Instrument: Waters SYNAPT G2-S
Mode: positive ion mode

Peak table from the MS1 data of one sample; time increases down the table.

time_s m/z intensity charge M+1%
51 242.064 1.7e3 - -
51 253.082 1.7e3 - -
51 373.008 1.6e3 - -
51 189.124 1.4e3 - -
51 204.087 1.3e3 - -
51 253.118 1.2e3 - -
51 170.093 1.2e3 - -
51 140.035 1.0e3 - -
51 371.010 7.9e2 - -
51 203.051 5.7e2 - -
51 206.049 5.4e2 - -
51 168.981 4.2e2 - -
51 387.197 3.8e2 - -
52 383.095 5.2e3 - -
52 180.052 4.6e3 - -
52 167.070 4.4e3 - -
52 399.069 3.8e3 1 20
52 198.087 3.2e3 - -
52 326.124 3.0e3 1 24
52 256.082 2.6e3 - -
52 617.241 1.9e3 - -
52 199.022 1.7e3 - -
52 112.039 1.4e3 - -
52 300.117 7.0e2 - -
52 149.060 6.9e2 - -
52 160.042 5.2e2 - -
52 308.112 3.9e2 - -
52 327.080 3.8e2 - -
53 184.060 2.6e3 - -
53 220.083 2.1e3 - -
53 164.057 1.5e3 - -
53 255.096 1.4e3 - -
53 100.076 1.2e3 - -
53 260.150 9.4e2 - -
53 255.061 8.9e2 - -
53 198.076 7.6e2 - -
53 472.146 7.6e2 - -
53 275.124 7.4e2 - -
53 137.060 5.5e2 - -
54 200.103 6.6e3 - -
54 215.103 6.0e3 - -
54 289.139 4.2e3 - -
54 156.066 3.1e3 - -
54 225.085 3.0e3 - -
54 180.102 2.9e3 - -
54 197.092 2.1e3 - -
54 347.156 2.0e3 - -
54 226.107 1.6e3 - -
54 354.079 1.6e3 - -
54 143.082 1.5e3 - -
54 179.082 1.3e3 - -
54 359.156 1.2e3 - -
54 245.125 1.1e3 - -
54 200.128 9.9e2 - -
54 178.050 9.7e2 - -
54 220.061 8.3e2 - -
54 154.098 8.0e2 - -
54 350.180 6.7e2 - -
54 332.098 6.5e2 - -
55 160.076 6.3e3 - -
55 261.145 5.9e3 - -
55 156.981 3.7e3 - -
55 398.069 3.6e3 - -
55 227.139 2.8e3 - -
55 329.146 1.9e3 - -
55 223.021 1.6e3 - -
55 400.083 1.5e3 - -
55 185.092 1.4e3 - -
55 143.034 1.4e3 - -
55 162.022 1.3e3 - -
55 195.025 1.1e3 - -
55 281.074 5.5e2 - -
55 266.087 5.1e2 - -
55 290.159 5.0e2 - -
55 197.129 3.4e2 - -
56 269.111 5.5e3 - -
56 229.118 4.9e3 - -
56 181.061 4.9e3 - -
56 187.108 3.6e3 - -
56 191.037 3.6e3 - -
56 119.016 3.0e3 - -
56 286.139 2.7e3 - -
56 169.097 2.5e3 - -
56 124.076 2.4e3 - -
56 170.045 2.3e3 - -
56 285.085 2.2e3 - -
56 198.074 2.0e3 - -
56 124.039 2.0e3 - -
56 183.113 1.7e3 - -
56 210.037 1.7e3 - -
56 343.063 1.7e3 - -
56 402.126 1.5e3 - -
56 288.118 1.5e3 - -
56 158.081 1.4e3 - -
56 176.091 1.2e3 - -
56 141.103 1.2e3 - -
56 270.108 1.1e3 - -
56 416.154 1.1e3 - -
56 145.050 1.1e3 - -
56 211.108 1.0e3 - -
56 310.100 8.7e2 - -
56 259.093 8.2e2 - -
56 488.175 8.0e2 - -
56 164.070 6.0e2 - -
56 224.102 5.1e2 - -
56 506.186 4.3e2 - -
56 313.149 3.9e2 - -
56 344.027 3.7e2 - -
56 147.076 3.4e2 - -
57 208.062 2.6e3 - -
57 221.092 2.5e3 - -
57 228.085 1.5e3 - -
57 274.103 1.1e3 - -
57 154.050 9.8e2 - -
57 605.169 9.5e2 - -
57 162.077 8.0e2 - -
57 341.145 4.4e2 - -
58 283.140 5.4e3 - -
58 515.209 3.6e3 - -
58 258.108 3.2e3 - -
58 421.084 2.4e3 - -
58 370.171 2.1e3 - -
58 226.119 2.0e3 - -
58 162.055 1.9e3 - -
58 148.076 1.7e3 - -
58 280.091 1.6e3 - -
58 110.060 1.5e3 - -
58 483.084 1.4e3 - -
58 139.050 1.4e3 - -
58 288.018 9.1e2 - -
58 317.173 8.9e2 - -
58 196.097 8.9e2 - -
59 285.102 6.3e3 - -
59 128.070 2.8e3 - -
59 264.054 2.5e3 - -
59 218.049 1.3e3 - -
59 200.038 1.3e3 - -
59 266.068 6.0e2 - -
59 171.064 3.5e2 - -
60 303.992 3.9e3 - -
60 215.139 3.3e3 - -
60 185.092 1.8e3 - -
60 167.081 1.4e3 - -
60 341.947 1.3e3 - -
60 149.071 1.2e3 - -
60 194.081 1.2e3 - -
60 250.074 9.3e2 - -
60 282.134 9.3e2 - -
60 270.095 9.1e2 - -
60 284.159 5.5e2 - -
60 164.071 4.9e2 - -
61 244.155 2.7e3 - -
61 442.097 2.3e3 - -
61 210.076 1.4e3 - -
61 367.172 1.3e3 - -
61 624.203 1.1e3 - -
61 206.102 9.7e2 - -
61 121.065 8.6e2 - -
61 196.059 8.5e2 - -
61 492.253 6.1e2 - -
61 288.103 4.8e2 - -
61 375.022 4.4e2 - -
62 130.086 5.3e3 - -
62 172.097 5.2e3 - -
62 126.091 3.4e3 - -
62 225.124 2.7e3 - -
62 154.086 2.5e3 - -
62 223.144 2.5e3 - -
62 240.086 1.4e3 - -
62 298.090 9.5e2 - -
62 119.035 9.0e2 - -
62 402.143 8.8e2 - -
62 313.053 4.0e2 - -
62 169.060 4.0e2 - -
62 253.069 3.6e2 - -
63 151.061 4.6e3 - -
63 159.149 3.9e3 - -
63 311.124 2.9e3 - -
63 361.208 2.7e3 - -
63 185.042 2.7e3 - -
63 146.060 2.4e3 - -
63 340.063 2.3e3 - -
63 170.092 1.6e3 - -
63 237.085 1.4e3 - -
63 368.077 1.4e3 - -
63 332.077 9.1e2 - -
63 140.034 8.9e2 - -
63 107.049 7.8e2 - -
63 184.042 7.1e2 - -
63 348.051 6.1e2 - -
63 314.065 6.0e2 - -
63 201.007 5.6e2 - -
63 508.734 5.6e2 - -
63 178.951 4.9e2 - -
63 381.080 4.1e2 - -
64 287.074 2.7e3 - -
64 260.023 2.6e3 - -
64 348.068 2.6e3 - -
64 267.095 1.5e3 - -
64 215.103 1.1e3 - -
64 134.027 1.1e3 - -
64 209.094 1.1e3 - -
64 178.097 9.5e2 - -
64 180.065 9.0e2 - -
64 300.153 5.0e2 - -
64 303.048 5.0e2 - -
64 168.030 5.0e2 - -
64 367.102 4.6e2 - -
64 472.203 3.2e2 - -
65 346.055 3.3e3 - -
65 108.044 3.1e3 - -
65 190.017 3.0e3 - -
65 186.076 1.8e3 - -
65 421.084 1.7e3 - -
65 616.256 1.3e3 - -
65 202.107 8.0e2 - -
65 214.121 5.5e2 - -
65 260.113 3.9e2 - -
67 302.182 2.4e3 - -
67 110.060 2.4e3 - -
67 422.195 2.3e3 - -
67 168.065 2.2e3 - -
67 158.082 2.0e3 - -
67 343.161 1.8e3 - -
67 152.071 1.4e3 - -
67 132.102 1.4e3 - -
67 144.066 1.1e3 - -
67 159.029 8.0e2 - -
67 259.128 7.3e2 - -
67 362.049 6.3e2 - -
67 207.076 5.5e2 - -
67 449.229 4.8e2 - -
68 261.098 4.7e3 - -
68 195.077 3.4e3 - -
68 230.114 3.3e3 - -
68 140.082 2.6e3 - -
68 127.123 2.5e3 - -
68 127.039 2.4e3 - -
68 244.130 1.0e3 - -
68 237.017 9.9e2 - -
68 125.071 9.4e2 - -
68 283.141 9.2e2 - -
68 164.986 5.7e2 - -
68 110.096 5.2e2 - -
68 143.033 4.6e2 - -
68 225.085 4.3e2 - -
68 259.132 4.3e2 - -
68 462.196 4.1e2 - -
68 197.128 4.1e2 - -
69 210.076 1.7e3 - -
69 100.076 1.4e3 - -
69 143.082 9.4e2 - -
69 200.128 7.0e2 - -
69 146.081 4.5e2 - -
69 272.145 3.2e2 - -
70 233.113 5.0e3 - -
70 187.108 3.7e3 - -
70 198.124 1.6e3 - -
70 126.055 1.5e3 - -
70 176.038 1.4e3 - -
70 167.033 1.2e3 - -
70 282.145 1.1e3 - -
70 208.100 9.3e2 - -
70 382.075 7.9e2 - -
70 118.087 6.9e2 - -
70 229.032 6.9e2 - -
70 422.249 3.5e2 - -
71 157.097 4.2e3 - -
71 209.129 4.0e3 - -
71 193.100 3.7e3 - -
71 148.039 3.4e3 - -
71 258.134 2.4e3 - -
71 166.086 1.7e3 - -
71 230.139 1.5e3 - -
71 325.150 1.1e3 - -
71 164.034 9.7e2 - -
71 199.060 7.9e2 - -
71 176.074 7.0e2 - -
71 438.108 5.4e2 - -
71 432.149 4.9e2 - -
71 186.056 3.6e2 - -
71 325.102 3.5e2 - -
71 257.082 3.4e2 - -
72 217.118 5.1e3 - -
72 199.108 4.1e3 - -
72 160.097 4.1e3 - -
72 182.080 4.1e3 - -
72 175.108 3.6e3 - -
72 261.098 3.3e3 - -
72 215.139 3.2e3 - -
72 115.086 2.7e3 - -
72 255.074 2.4e3 - -
72 382.149 2.0e3 - -
72 313.151 1.9e3 - -
72 242.114 1.5e3 - -
72 158.118 1.3e3 - -
72 302.066 1.2e3 - -
72 146.060 1.1e3 - -
72 212.053 1.1e3 - -
72 221.081 9.8e2 - -
72 437.104 9.2e2 - -
72 453.079 7.5e2 - -
72 139.086 5.8e2 - -
72 243.097 5.4e2 - -
72 206.118 5.2e2 - -
72 302.134 4.8e2 - -
72 237.088 4.8e2 - -
72 501.229 4.6e2 - -
72 249.055 4.2e2 - -
73 198.075 4.6e3 - -
73 152.057 2.3e3 - -
73 156.113 2.2e3 - -
73 184.108 2.0e3 - -
73 137.060 1.8e3 - -
73 147.046 1.8e3 - -
73 483.120 1.5e3 - -
73 347.156 1.5e3 - -
73 152.034 1.5e3 - -
73 294.155 1.3e3 - -
73 154.050 8.4e2 - -
73 290.124 8.3e2 - -
73 179.069 7.9e2 - -
73 114.055 6.9e2 - -
73 495.098 6.9e2 - -
73 284.124 6.5e2 - -
73 327.102 6.2e2 - -
73 288.202 5.2e2 - -
73 330.129 4.0e2 - -
73 286.071 3.9e2 - -
74 265.085 4.7e3 1 14
74 145.050 3.6e3 - -
74 343.160 2.6e3 - -
74 205.053 2.3e3 - -
74 237.123 2.3e3 - -
74 222.079 2.1e3 - -
74 219.080 1.4e3 - -
74 191.082 1.3e3 - -
74 212.102 1.0e3 - -
74 240.086 1.0e3 - -
75 175.087 6.1e3 - -
75 301.139 2.6e3 - -
75 230.113 2.4e3 - -
75 177.102 2.1e3 - -
75 265.155 2.1e3 - -
75 158.060 2.0e3 - -
75 280.166 1.5e3 - -
75 327.075 1.5e3 - -
75 159.065 1.4e3 - -
75 171.077 1.3e3 - -
75 214.108 1.1e3 - -
75 169.050 9.3e2 - -
75 235.071 4.8e2 - -
75 272.126 3.9e2 - -
76 254.111 5.6e3 - -
76 122.025 5.2e3 - -
76 215.103 4.4e3 - -
76 128.071 4.1e3 - -
76 173.092 3.3e3 - -
76 240.036 3.1e3 - -
76 260.149 3.0e3 - -
76 127.087 2.1e3 - -
76 168.065 1.8e3 - -
76 151.086 1.7e3 - -
76 137.046 7.2e2 - -
77 438.197 6.4e3 1 22
77 456.207 3.4e3 1 26
77 333.111 2.0e3 - -
77 262.018 1.5e3 - -
77 278.066 1.2e3 - -
77 600.261 1.1e3 - -
77 414.196 1.0e3 - -
77 259.136 4.9e2 - -
77 255.096 4.5e2 - -
78 542.256 5.8e3 - -
78 140.071 5.6e3 - -
78 180.088 3.4e3 - -
78 162.022 1.9e3 - -
78 167.118 1.0e3 - -
78 121.065 6.1e2 - -
79 284.172 5.8e3 - -
79 226.069 4.7e3 - -
79 357.177 8.9e2 - -
79 188.093 7.7e2 - -
79 320.170 6.6e2 - -
79 311.135 6.4e2 - -
79 141.066 6.4e2 - -
79 126.022 4.9e2 - -
80 136.076 4.2e3 - -
80 307.061 4.1e3 - -
80 296.160 4.1e3 - -
80 333.148 4.0e3 - -
80 198.076 3.8e3 - -
80 195.077 3.8e3 - -
80 485.235 3.6e3 - -
80 119.049 2.4e3 - -
80 399.126 2.3e3 - -
80 134.060 2.3e3 - -
80 293.114 2.1e3 - -
80 449.119 1.7e3 - -
80 228.087 1.6e3 - -
